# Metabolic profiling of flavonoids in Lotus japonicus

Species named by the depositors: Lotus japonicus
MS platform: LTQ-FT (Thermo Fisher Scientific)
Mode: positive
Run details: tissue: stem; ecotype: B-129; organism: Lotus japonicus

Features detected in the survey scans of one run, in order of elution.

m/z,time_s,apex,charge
389.6011,1729,4.5e4,-
845.2351,1729,4.2e4,1
456.1997,1729,4.1e4,-
235.1805,1729,4.0e4,-
479.1316,1729,3.9e4,-
456.2079,1732,2.7e5,1
461.1632,1732,1.0e5,-
231.5623,1732,5.6e4,-
655.2716,1734,5.4e4,-
266.2326,1734,4.4e4,-
404.2283,1737,6.7e4,-
603.2919,1739,7.8e4,1
573.2086,1739,4.1e4,-
252.7391,1739,4.0e4,-
757.2187,1741,7.8e6,1
378.6098,1741,8.2e5,2
973.3096,1741,4.8e5,1
378.6061,1741,3.9e5,2
433.1133,1741,3.2e5,1
595.1664,1741,3.1e5,1
758.2036,1741,3.1e5,-
252.4056,1741,1.9e5,-
252.4070,1741,1.8e5,3
252.4088,1741,1.6e5,3
379.1080,1741,1.2e5,2
919.2725,1741,5.9e4,-
486.6556,1741,3.9e4,-
776.1927,1743,1.3e5,2
1154.2996,1743,6.5e4,2
620.2457,1743,6.3e4,-
421.1821,1743,4.7e4,-
1365.4942,1746,4.4e4,1
422.1959,1746,4.1e4,-
1124.6418,1750,7.9e4,-
249.2061,1750,6.0e4,-
544.2981,1753,7.6e4,-
271.1880,1753,5.2e4,-
886.2614,1756,2.3e5,1
908.2436,1760,2.5e5,1
266.2326,1764,4.8e4,-
